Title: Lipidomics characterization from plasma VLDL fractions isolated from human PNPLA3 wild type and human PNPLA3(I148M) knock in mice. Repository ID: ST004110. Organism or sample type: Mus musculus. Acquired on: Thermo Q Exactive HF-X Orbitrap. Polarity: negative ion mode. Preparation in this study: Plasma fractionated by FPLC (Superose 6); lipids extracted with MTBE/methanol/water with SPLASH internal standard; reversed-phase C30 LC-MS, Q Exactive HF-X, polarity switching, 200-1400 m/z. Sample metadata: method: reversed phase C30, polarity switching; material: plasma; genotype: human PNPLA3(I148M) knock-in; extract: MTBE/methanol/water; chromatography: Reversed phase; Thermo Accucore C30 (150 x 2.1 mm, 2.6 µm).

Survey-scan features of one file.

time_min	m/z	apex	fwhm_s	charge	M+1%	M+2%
18.35	762.6027	1.1e5	65	-	-	-
18.35	856.6888	1.0e5	5	-	-	-
18.35	300.0818	8.7e4	40	-	-	-
18.35	482.4667	8.2e4	28	-	-	-
18.35	602.8538	6.6e4	6	-	-	-
18.37	367.9073	6.6e4	11	-	-	-
18.38	224.9664	1.3e5	12	-	-	-
18.38	652.8290	7.7e4	11	-	-	-
18.40	920.9524	1.0e5	13	-	-	-
18.40	582.9090	7.7e4	9	-	-	-
18.40	466.9451	6.2e4	8	-	-	-
18.41	427.1566	7.4e4	16	-	-	-
18.43	414.1249	1.1e5	77	-	-	-
18.43	208.0727	7.5e4	10	-	-	-
18.43	325.9564	6.6e4	4	-	-	-
18.43	582.8822	5.8e4	7	-	-	-
18.44	485.4208	8.2e4	22	-	-	-
18.44	341.1083	6.4e4	5	-	-	-
18.44	375.1639	5.8e4	13	-	-	-
18.45	306.9195	8.6e4	37	-	-	-
18.45	300.9760	7.8e4	5	-	-	-
18.45	374.9074	6.3e4	17	-	-	-
18.45	203.0206	5.6e4	5	-	-	-
18.47	1079.8595	1.6e5	7	1	89	-
18.47	991.9033	1.0e5	9	-	-	-
18.47	1001.8421	9.6e4	8	-	-	-
18.47	249.2140	8.7e4	21	-	-	-
18.47	525.4707	6.6e4	9	-	-	-
18.48	362.9416	1.0e5	34	-	-	-
18.48	1029.8710	8.9e4	7	-	-	-
18.48	421.9430	7.9e4	12	-	-	-
18.50	500.9069	8.9e4	7	-	-	-
18.50	639.5931	8.5e4	20	-	-	-
18.51	482.9581	1.0e5	20	-	-	-
18.51	623.5993	9.3e4	10	-	-	-
18.51	719.5879	9.3e4	37	-	-	-
18.51	624.8603	9.0e4	49	-	-	-
18.51	238.9320	8.7e4	22	-	-	-
18.51	273.1207	8.6e4	11	-	-	-
18.51	569.5143	8.1e4	18	-	-	-
